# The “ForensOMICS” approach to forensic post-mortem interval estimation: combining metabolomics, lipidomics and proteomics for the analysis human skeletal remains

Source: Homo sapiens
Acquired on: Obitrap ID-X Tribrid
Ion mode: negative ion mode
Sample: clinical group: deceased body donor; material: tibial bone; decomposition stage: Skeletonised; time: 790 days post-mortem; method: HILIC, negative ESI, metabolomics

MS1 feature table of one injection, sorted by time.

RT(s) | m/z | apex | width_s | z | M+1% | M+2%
410 | 807.537 | 3.3e4 | 6 | - | - | -
410 | 789.473 | 2.8e4 | 23 | - | - | -
410 | 767.547 | 2.5e4 | 8 | - | - | -
411 | 720.519 | 3.8e4 | 7 | - | - | -
411 | 689.553 | 3.1e4 | 7 | 1 | 67 | -
411 | 1083.497 | 2.2e4 | 4 | - | - | -
411 | 673.479 | 9.3e4 | 15 | - | - | -
411 | 867.744 | 7.2e4 | 7 | 1 | 52 | 27
411 | 671.446 | 6.0e4 | 5 | 1 | 42 | -
411 | 834.607 | 2.4e4 | 6 | - | - | -
412 | 981.830 | 7.5e4 | 5 | 1 | 81 | -
412 | 603.458 | 7.2e4 | 6 | 1 | 41 | -
412 | 766.544 | 5.2e4 | 6 | - | - | -
412 | 1070.967 | 4.3e4 | 3 | 1 | 70 | -
412 | 801.403 | 4.0e4 | 7 | - | - | -
412 | 1193.789 | 2.7e4 | 5 | - | - | -
412 | 692.475 | 4.4e4 | 4 | 1 | 48 | -
412 | 534.486 | 3.9e4 | 4 | 1 | 39 | -
412 | 665.429 | 3.4e4 | 5 | 1 | 51 | -
412 | 646.470 | 3.3e4 | 6 | 1 | 57 | -
412 | 807.423 | 3.3e4 | 9 | - | - | -
413 | 699.494 | 1.2e5 | 13 | - | - | -
413 | 616.411 | 5.6e4 | 5 | 1 | 44 | -
413 | 614.413 | 5.1e4 | 5 | 1 | 48 | -
413 | 1105.957 | 3.1e4 | 4 | 1 | 65 | -
413 | 674.503 | 2.7e4 | 4 | - | - | -
413 | 624.519 | 2.7e4 | 5 | 1 | 55 | -
414 | 593.469 | 4.5e4 | 5 | - | - | -
414 | 939.783 | 3.0e4 | 6 | 1 | 70 | -
414 | 698.476 | 2.2e4 | 3 | - | - | -
414 | 563.429 | 5.7e4 | 5 | - | - | -
415 | 700.497 | 6.0e4 | 11 | 1 | 41 | -
416 | 1015.220 | 1.2e5 | 5 | 1 | 89 | 105
416 | 1139.226 | 5.8e4 | 5 | 1 | 95 | 108
416 | 1093.234 | 3.7e4 | 4 | 1 | 91 | 69
416 | 696.567 | 3.5e4 | 9 | - | - | -
416 | 707.600 | 3.0e4 | 9 | - | - | -
416 | 515.895 | 2.8e4 | 5 | - | - | -
416 | 561.346 | 2.6e4 | 15 | - | - | -
416 | 531.881 | 2.5e4 | 33 | - | - | -
416 | 767.482 | 2.4e4 | 12 | - | - | -
417 | 706.597 | 3.5e4 | 11 | - | - | -
417 | 798.571 | 3.1e4 | 4 | - | - | -
418 | 635.462 | 9.7e4 | 5 | 1 | 40 | -
419 | 608.443 | 1.1e5 | 5 | 1 | 40 | 28
419 | 897.553 | 4.7e4 | 5 | 1 | 50 | -
419 | 651.555 | 3.4e4 | 5 | 1 | 44 | -
419 | 965.540 | 2.8e4 | 4 | 1 | 51 | -
419 | 686.459 | 2.8e4 | 4 | - | - | -
419 | 789.473 | 2.5e4 | 10 | - | - | -
419 | 519.404 | 2.5e4 | 5 | - | - | -
420 | 605.334 | 6.1e4 | 19 | - | - | -
420 | 409.289 | 2.2e4 | 13 | - | - | -
421 | 560.347 | 7.9e4 | 38 | - | - | -
421 | 441.279 | 4.3e4 | 7 | - | - | -
421 | 764.453 | 3.1e4 | 11 | - | - | -
421 | 1007.845 | 8.3e4 | 3 | 1 | 56 | -
421 | 893.760 | 7.4e4 | 3 | 1 | 72 | 34
421 | 773.376 | 6.5e4 | 9 | - | - | -
421 | 691.444 | 3.8e4 | 7 | - | - | -
421 | 798.424 | 3.6e4 | 10 | 1 | 55 | -
421 | 965.799 | 3.2e4 | 3 | 1 | 68 | -
421 | 467.303 | 3.1e4 | 20 | - | - | -
421 | 710.362 | 2.8e4 | 12 | - | - | -
421 | 751.408 | 2.7e4 | 15 | - | - | -
421 | 765.451 | 2.7e4 | 8 | 1 | 45 | -
421 | 703.445 | 2.6e4 | 7 | - | - | -
421 | 878.553 | 2.4e4 | 7 | - | - | -
421 | 840.470 | 2.3e4 | 18 | - | - | -
422 | 629.474 | 9.8e4 | 6 | 1 | 39 | -
422 | 697.462 | 6.4e4 | 6 | 1 | 44 | -
422 | 650.367 | 6.4e4 | 55 | - | - | -
422 | 687.430 | 4.3e4 | 31 | - | - | -
422 | 722.406 | 3.3e4 | 24 | 1 | 65 | -
422 | 873.608 | 3.1e4 | 6 | 1 | 47 | -
422 | 608.319 | 2.9e4 | 27 | - | - | -
422 | 746.537 | 2.8e4 | 4 | - | - | -
422 | 634.344 | 2.8e4 | 11 | - | - | -
422 | 886.460 | 2.8e4 | 6 | 1 | 67 | -
422 | 827.418 | 2.6e4 | 5 | - | - | -
422 | 759.431 | 2.5e4 | 9 | - | - | -
422 | 832.565 | 2.5e4 | 5 | - | - | -
422 | 517.298 | 8.2e4 | 37 | 1 | 28 | -
422 | 844.413 | 4.8e4 | 11 | 1 | 66 | -
422 | 731.330 | 3.8e4 | 6 | - | - | -
422 | 755.351 | 3.8e4 | 11 | - | - | -
422 | 702.505 | 3.5e4 | 6 | 1 | 44 | -
422 | 775.593 | 3.2e4 | 8 | - | - | -
422 | 919.597 | 2.5e4 | 33 | - | - | -
423 | 439.282 | 8.6e4 | 35 | - | - | -
424 | 509.350 | 1.1e5 | 72 | - | - | -
424 | 748.429 | 2.8e4 | 37 | 1 | 55 | -
424 | 581.476 | 2.5e4 | 5 | - | - | -
424 | 622.462 | 4.0e4 | 10 | - | - | -
425 | 774.375 | 3.6e4 | 6 | - | - | -
425 | 635.502 | 3.2e4 | 5 | - | - | -
425 | 772.374 | 1.2e5 | 8 | - | - | -
425 | 730.327 | 6.8e4 | 11 | - | - | -
425 | 877.550 | 4.5e4 | 3 | - | - | -
425 | 494.150 | 3.5e4 | 13 | - | - | -
425 | 739.535 | 3.4e4 | 19 | - | - | -
425 | 683.312 | 3.3e4 | 12 | - | - | -
425 | 720.485 | 3.3e4 | 5 | - | - | -
425 | 797.397 | 3.3e4 | 15 | - | - | -
425 | 920.598 | 2.9e4 | 5 | - | - | -
425 | 655.361 | 2.7e4 | 13 | - | - | -
425 | 724.480 | 2.7e4 | 2 | - | - | -
425 | 713.569 | 2.6e4 | 5 | - | - | -
425 | 489.342 | 2.4e4 | 14 | - | - | -
425 | 752.409 | 2.3e4 | 10 | - | - | -
426 | 600.474 | 8.3e4 | 6 | 1 | 52 | -
426 | 633.491 | 4.7e4 | 5 | - | - | -
426 | 369.083 | 2.5e4 | 9 | - | - | -
426 | 384.873 | 4.4e4 | 11 | - | - | -
426 | 572.341 | 3.3e4 | 9 | - | - | -
426 | 559.467 | 3.2e4 | 5 | - | - | -
426 | 1096.695 | 2.8e4 | 6 | - | - | -
427 | 643.550 | 7.6e4 | 5 | 1 | 49 | -
427 | 607.512 | 7.1e4 | 5 | - | - | -
427 | 712.836 | 6.5e4 | 9 | - | - | -
427 | 458.877 | 4.7e4 | 11 | - | - | -
427 | 397.087 | 3.7e4 | 7 | - | - | -
427 | 530.865 | 2.6e4 | 28 | - | - | -
427 | 625.448 | 2.6e4 | 6 | - | - | -
428 | 568.492 | 1.1e5 | 6 | - | - | -
428 | 718.853 | 6.8e4 | 17 | - | - | -
428 | 611.506 | 6.6e4 | 6 | - | - | -
428 | 559.305 | 4.9e4 | 8 | 1 | 44 | -
428 | 627.492 | 4.5e4 | 6 | 1 | 46 | -
428 | 526.866 | 3.8e4 | 13 | - | - | -
428 | 802.584 | 2.9e4 | 6 | - | - | -
428 | 376.902 | 2.6e4 | 16 | - | - | -
428 | 904.615 | 2.4e4 | 6 | - | - | -
428 | 792.796 | 2.3e4 | 27 | - | - | -
428 | 390.902 | 2.3e4 | 25 | - | - | -
428 | 623.498 | 1.2e5 | 6 | 1 | 44 | -
428 | 648.368 | 1.2e5 | 72 | - | - | -
428 | 686.427 | 8.1e4 | 52 | - | - | -
428 | 558.464 | 8.1e4 | 5 | - | - | -
428 | 534.282 | 7.1e4 | 6 | 1 | 32 | 54
428 | 411.269 | 6.4e4 | 6 | 1 | 27 | 47
428 | 676.391 | 5.4e4 | 23 | - | - | -
428 | 485.271 | 5.2e4 | 4 | 1 | 36 | -
428 | 780.564 | 5.1e4 | 6 | 1 | 70 | 38
428 | 431.190 | 5.0e4 | 6 | 1 | 36 | -
428 | 644.380 | 5.0e4 | 20 | 1 | 38 | -
428 | 586.325 | 4.6e4 | 9 | 1 | 42 | -
428 | 536.197 | 4.6e4 | 16 | 1 | 42 | -
428 | 377.243 | 4.4e4 | 20 | - | - | -
428 | 560.461 | 4.1e4 | 4 | - | - | -
428 | 375.256 | 4.0e4 | 5 | - | - | -
428 | 377.300 | 3.9e4 | 50 | - | - | -
428 | 660.539 | 3.8e4 | 4 | - | - | -
428 | 491.315 | 3.7e4 | 10 | - | - | -
428 | 477.268 | 3.7e4 | 2 | - | - | -
428 | 725.604 | 3.1e4 | 10 | - | - | -
428 | 460.308 | 3.0e4 | 8 | - | - | -
428 | 471.280 | 2.8e4 | 6 | - | - | -
428 | 612.298 | 2.8e4 | 11 | - | - | -
428 | 638.830 | 2.4e4 | 33 | - | - | -
428 | 409.243 | 2.4e4 | 7 | - | - | -
428 | 688.424 | 2.4e4 | 17 | - | - | -
429 | 617.353 | 1.2e5 | 72 | 1 | 39 | 13
429 | 588.895 | 1.2e5 | 78 | - | - | -
429 | 681.506 | 1.0e5 | 5 | 1 | 48 | 41
429 | 626.534 | 9.4e4 | 5 | 1 | 32 | -
429 | 708.525 | 7.4e4 | 4 | 1 | 55 | -
429 | 438.287 | 6.6e4 | 6 | - | - | -
429 | 561.302 | 6.3e4 | 7 | 1 | 50 | -
429 | 616.504 | 6.2e4 | 5 | - | - | -
429 | 445.220 | 6.2e4 | 5 | 1 | 33 | 47
429 | 822.610 | 5.3e4 | 8 | 1 | 69 | -
429 | 390.890 | 5.0e4 | 44 | - | - | -
429 | 796.595 | 4.6e4 | 5 | 1 | 82 | 56
429 | 406.305 | 4.1e4 | 6 | - | - | -
429 | 840.563 | 4.1e4 | 6 | - | - | -
429 | 754.547 | 4.1e4 | 7 | - | - | -
429 | 656.823 | 3.9e4 | 26 | - | - | -
429 | 637.322 | 3.7e4 | 19 | - | - | -
429 | 451.269 | 3.4e4 | 5 | - | - | -
429 | 790.404 | 3.0e4 | 10 | - | - | -
429 | 612.389 | 3.0e4 | 6 | - | - | -
429 | 714.780 | 3.0e4 | 9 | - | - | -
429 | 523.236 | 2.9e4 | 6 | - | - | -
429 | 718.363 | 2.9e4 | 13 | - | - | -
429 | 491.248 | 2.8e4 | 12 | - | - | -
429 | 583.882 | 2.7e4 | 23 | - | - | -
429 | 594.853 | 2.7e4 | 19 | - | - | -
429 | 616.456 | 2.6e4 | 5 | - | - | -
429 | 618.848 | 2.5e4 | 37 | 2 | 61 | -
429 | 651.368 | 2.5e4 | 17 | 2 | 62 | -
429 | 580.864 | 2.4e4 | 13 | - | - | -
429 | 844.631 | 2.4e4 | 7 | 1 | 72 | -
429 | 560.884 | 2.3e4 | 15 | - | - | -
429 | 955.650 | 2.2e4 | 9 | - | - | -
429 | 644.849 | 7.9e4 | 49 | - | - | -
429 | 588.836 | 4.5e4 | 27 | - | - | -
429 | 724.809 | 4.0e4 | 7 | - | - | -
429 | 878.600 | 3.9e4 | 6 | 1 | 65 | -
429 | 730.545 | 3.9e4 | 3 | - | - | -
429 | 611.381 | 3.6e4 | 14 | - | - | -
429 | 643.524 | 3.5e4 | 5 | - | - | -
429 | 422.111 | 3.0e4 | 10 | - | - | -
429 | 746.576 | 2.7e4 | 6 | - | - | -
429 | 650.805 | 2.7e4 | 9 | - | - | -
429 | 832.450 | 2.6e4 | 10 | - | - | -
429 | 472.239 | 2.6e4 | 7 | - | - | -
429 | 582.819 | 2.5e4 | 9 | 2 | 94 | -
429 | 830.536 | 2.3e4 | 3 | - | - | -
430 | 590.490 | 1.0e5 | 5 | 1 | 29 | 36
430 | 617.508 | 8.1e4 | 5 | 1 | 42 | -
430 | 571.334 | 3.4e4 | 8 | - | - | -
430 | 734.628 | 2.4e4 | 6 | - | - | -
430 | 675.388 | 9.4e4 | 73 | - | - | -
430 | 527.288 | 7.4e4 | 9 | 1 | 47 | -
430 | 446.261 | 3.4e4 | 10 | - | - | -
431 | 697.407 | 5.7e4 | 14 | 1 | 42 | -
431 | 606.322 | 5.2e4 | 44 | - | - | -
431 | 646.854 | 4.8e4 | 14 | - | - | -
431 | 498.845 | 3.4e4 | 14 | - | - | -
431 | 776.811 | 3.4e4 | 12 | - | - | -
431 | 358.150 | 2.5e4 | 11 | - | - | -
432 | 633.341 | 5.8e4 | 47 | - | - | -
432 | 1007.846 | 5.8e4 | 3 | 1 | 79 | -
432 | 477.342 | 3.6e4 | 14 | - | - | -
432 | 700.485 | 3.1e4 | 6 | - | - | -
432 | 756.612 | 2.5e4 | 6 | - | - | -
432 | 600.373 | 7.2e4 | 24 | 1 | 55 | -
432 | 519.389 | 5.3e4 | 26 | 1 | 55 | -
432 | 730.328 | 4.2e4 | 17 | - | - | -
432 | 512.877 | 3.1e4 | 37 | - | - | -
432 | 706.817 | 2.7e4 | 12 | - | - | -
432 | 420.905 | 2.6e4 | 15 | - | - | -
432 | 792.857 | 2.3e4 | 4 | - | - | -
433 | 772.374 | 8.3e4 | 19 | 1 | 69 | 34
433 | 439.352 | 5.2e4 | 6 | - | - | -
433 | 463.326 | 4.8e4 | 29 | 1 | 35 | -
433 | 659.449 | 4.5e4 | 6 | 1 | 65 | -
434 | 535.399 | 3.7e4 | 4 | - | - | -
434 | 495.476 | 3.3e4 | 6 | - | - | -
434 | 510.348 | 3.1e4 | 11 | - | - | -
434 | 630.475 | 2.7e4 | 10 | - | - | -
434 | 757.559 | 2.6e4 | 23 | - | - | -
435 | 726.385 | 8.3e4 | 35 | - | - | -
435 | 697.462 | 4.4e4 | 9 | 1 | 59 | -
435 | 723.479 | 3.9e4 | 4 | 1 | 45 | -
435 | 755.351 | 3.7e4 | 15 | 1 | 45 | -
435 | 634.470 | 2.6e4 | 5 | - | - | -
435 | 525.370 | 1.1e5 | 6 | 1 | 31 | 36
435 | 552.389 | 7.0e4 | 6 | 1 | 33 | -
435 | 696.460 | 5.9e4 | 5 | - | - | -
435 | 604.412 | 5.4e4 | 4 | - | - | -
435 | 602.413 | 5.0e4 | 4 | - | - | -
435 | 603.385 | 3.9e4 | 5 | - | - | -
435 | 705.438 | 2.2e4 | 4 | - | - | -
436 | 727.532 | 4.0e4 | 6 | - | - | -
436 | 522.486 | 3.7e4 | 5 | - | - | -
436 | 690.505 | 3.5e4 | 7 | - | - | -
436 | 680.475 | 3.1e4 | 4 | - | - | -
436 | 607.499 | 9.2e4 | 6 | 1 | 54 | -
437 | 662.501 | 3.5e4 | 5 | - | - | -
437 | 862.605 | 2.9e4 | 3 | - | - | -
437 | 752.409 | 2.7e4 | 32 | - | - | -
437 | 878.553 | 2.3e4 | 19 | - | - | -
438 | 552.497 | 1.1e5 | 5 | 1 | 41 | -
438 | 560.347 | 1.0e5 | 32 | - | - | -
438 | 466.301 | 7.5e4 | 31 | - | - | -
438 | 649.371 | 7.0e4 | 41 | - | - | -
438 | 517.298 | 7.0e4 | 30 | - | - | -
438 | 748.429 | 3.4e4 | 12 | - | - | -
438 | 634.422 | 2.6e4 | 4 | - | - | -
438 | 632.423 | 2.5e4 | 5 | - | - | -
438 | 637.514 | 5.6e4 | 5 | 1 | 53 | -
438 | 605.334 | 4.7e4 | 17 | - | - | -
438 | 441.279 | 3.5e4 | 29 | - | - | -
438 | 887.460 | 3.2e4 | 9 | - | - | -
438 | 685.340 | 2.4e4 | 19 | - | - | -
439 | 648.482 | 1.1e5 | 6 | 1 | 39 | -
439 | 556.493 | 2.3e4 | 5 | - | - | -
440 | 790.558 | 4.0e4 | 5 | 1 | 64 | 50
440 | 638.453 | 2.9e4 | 6 | - | - | -
440 | 868.574 | 2.9e4 | 4 | - | - | -
440 | 940.645 | 6.2e4 | 7 | 1 | 51 | -
441 | 489.285 | 2.4e4 | 20 | - | - | -
441 | 383.145 | 2.4e4 | 31 | - | - | -
441 | 702.506 | 2.3e4 | 4 | - | - | -
441 | 692.852 | 2.2e4 | 5 | - | - | -
442 | 584.479 | 9.0e4 | 7 | - | - | -
442 | 1175.821 | 6.7e4 | 4 | 1 | 59 | -
442 | 611.498 | 6.5e4 | 6 | - | - | -
442 | 1165.793 | 6.0e4 | 4 | 1 | 56 | 47
442 | 877.551 | 3.6e4 | 19 | - | - | -
442 | 1003.635 | 3.6e4 | 2 | - | - | -
442 | 1192.811 | 3.5e4 | 7 | 1 | 95 | -
442 | 710.628 | 2.9e4 | 8 | - | - | -
443 | 549.487 | 8.6e4 | 6 | 1 | 42 | -
443 | 563.430 | 4.8e4 | 5 | 1 | 31 | -
443 | 1002.630 | 3.5e4 | 5 | - | - | -
443 | 912.604 | 2.9e4 | 4 | 1 | 68 | -
443 | 814.657 | 2.3e4 | 3 | - | - | -
443 | 1069.546 | 3.3e4 | 4 | - | - | -
443 | 823.614 | 2.5e4 | 21 | - | - | -
443 | 1191.809 | 2.3e4 | 8 | - | - | -
443 | 570.842 | 2.2e4 | 43 | - | - | -
444 | 855.557 | 7.4e4 | 5 | 1 | 63 | 49
444 | 1001.560 | 5.5e4 | 5 | 1 | 44 | -
444 | 844.413 | 4.9e4 | 32 | 1 | 81 | 57
444 | 612.502 | 2.6e4 | 8 | - | - | -
444 | 783.575 | 6.3e4 | 26 | - | - | -
444 | 747.427 | 5.2e4 | 31 | - | - | -
444 | 882.576 | 2.5e4 | 4 | - | - | -
446 | 801.562 | 5.3e4 | 5 | - | - | -
446 | 789.473 | 3.0e4 | 34 | - | - | -
446 | 608.524 | 2.8e4 | 5 | - | - | -
446 | 632.347 | 2.7e4 | 29 | - | - | -
446 | 385.937 | 2.5e4 | 38 | - | - | -
446 | 837.616 | 2.4e4 | 9 | - | - | -
446 | 745.482 | 2.3e4 | 5 | - | - | -
446 | 587.502 | 5.2e4 | 9 | 1 | 45 | -
446 | 1177.500 | 2.6e4 | 5 | - | - | -
447 | 905.551 | 8.6e4 | 6 | 1 | 48 | -
447 | 792.584 | 4.5e4 | 4 | - | - | -
447 | 808.624 | 3.1e4 | 14 | - | - | -
447 | 613.518 | 1.1e5 | 9 | 1 | 35 | -
447 | 979.555 | 1.0e5 | 6 | 1 | 56 | 19
447 | 1047.542 | 6.1e4 | 5 | 1 | 51 | -
447 | 902.745 | 5.8e4 | 6 | 1 | 53 | -
447 | 833.553 | 5.7e4 | 5 | 1 | 53 | 47
447 | 827.558 | 5.6e4 | 6 | - | - | -
447 | 973.538 | 4.8e4 | 6 | 1 | 72 | -
447 | 1115.530 | 4.3e4 | 6 | - | - | -
447 | 901.540 | 4.1e4 | 6 | 1 | 52 | -
447 | 969.527 | 3.3e4 | 5 | - | - | -
447 | 716.572 | 3.2e4 | 6 | - | - | -
447 | 570.508 | 2.7e4 | 5 | - | - | -
447 | 1037.514 | 2.2e4 | 6 | - | - | -
447 | 501.145 | 2.2e4 | 29 | - | - | -
448 | 804.573 | 8.2e4 | 6 | 1 | 40 | 20
448 | 1041.525 | 4.3e4 | 6 | 1 | 55 | -
448 | 723.407 | 2.5e4 | 27 | - | - | -
448 | 1183.519 | 2.3e4 | 3 | 1 | 79 | -
448 | 784.578 | 3.2e4 | 23 | - | - | -
449 | 715.570 | 5.8e4 | 6 | - | - | -
449 | 1109.512 | 4.8e4 | 5 | 1 | 41 | -
449 | 913.575 | 2.6e4 | 6 | - | - | -
450 | 841.566 | 2.8e4 | 17 | - | - | -
450 | 439.282 | 8.6e4 | 30 | - | - | -
450 | 605.477 | 3.7e4 | 7 | - | - | -
450 | 720.504 | 2.5e4 | 6 | - | - | -
451 | 798.424 | 5.1e4 | 8 | - | - | -
451 | 678.361 | 2.4e4 | 27 | - | - | -
451 | 751.407 | 4.5e4 | 4 | - | - | -
451 | 361.124 | 3.2e4 | 13 | - | - | -
451 | 561.346 | 2.9e4 | 20 | - | - | -
452 | 536.392 | 5.5e4 | 5 | 1 | 35 | -
452 | 709.361 | 3.4e4 | 26 | - | - | -
452 | 763.457 | 3.3e4 | 13 | - | - | -
452 | 687.542 | 3.0e4 | 6 | - | - | -
452 | 769.447 | 2.3e4 | 34 | - | - | -
452 | 504.863 | 8.3e4 | 50 | - | - | -
452 | 484.328 | 5.0e4 | 30 | - | - | -
452 | 898.576 | 3.4e4 | 5 | - | - | -
452 | 739.535 | 3.1e4 | 8 | 1 | 38 | -
452 | 790.403 | 2.2e4 | 16 | - | - | -
453 | 640.837 | 5.4e4 | 54 | - | - | -
453 | 892.615 | 3.6e4 | 6 | 1 | 75 | -
453 | 764.453 | 3.2e4 | 13 | - | - | -
453 | 788.587 | 2.7e4 | 5 | - | - | -
453 | 955.648 | 2.7e4 | 12 | - | - | -
453 | 642.835 | 2.7e4 | 14 | - | - | -
453 | 568.836 | 2.7e4 | 13 | - | - | -
453 | 546.850 | 2.3e4 | 14 | - | - | -
453 | 586.358 | 2.2e4 | 6 | - | - | -
454 | 776.957 | 1.2e5 | 7 | 2 | 107 | -
454 | 827.625 | 8.2e4 | 8 | - | - | -
454 | 869.596 | 6.1e4 | 5 | 1 | 52 | -
454 | 359.261 | 3.0e4 | 39 | - | - | -
454 | 937.584 | 2.7e4 | 5 | - | - | -
454 | 710.363 | 2.6e4 | 34 | - | - | -
454 | 756.462 | 2.4e4 | 15 | - | - | -
454 | 810.950 | 5.0e4 | 5 | 2 | 103 | -
454 | 469.911 | 3.1e4 | 24 | - | - | -
454 | 690.506 | 3.0e4 | 5 | - | - | -
455 | 799.426 | 2.8e4 | 10 | - | - | -
455 | 560.479 | 2.6e4 | 5 | - | - | -
455 | 412.121 | 5.9e4 | 30 | - | - | -
455 | 570.508 | 4.2e4 | 6 | 1 | 46 | -
455 | 1167.253 | 3.0e4 | 5 | 1 | 106 | 91
455 | 686.835 | 2.6e4 | 12 | - | - | -
455 | 601.504 | 2.3e4 | 4 | - | - | -
456 | 1089.238 | 9.4e4 | 5 | 1 | 107 | -
456 | 1116.257 | 9.2e4 | 5 | 1 | 102 | 88
456 | 634.820 | 4.3e4 | 8 | - | - | -
457 | 566.833 | 3.2e4 | 56 | - | - | -
457 | 776.811 | 3.2e4 | 11 | - | - | -
457 | 500.850 | 3.0e4 | 8 | - | - | -
457 | 498.914 | 2.9e4 | 6 | - | - | -
457 | 698.795 | 2.2e4 | 12 | - | - | -
458 | 510.879 | 7.7e4 | 78 | - | - | -
458 | 853.641 | 6.0e4 | 11 | 1 | 75 | -
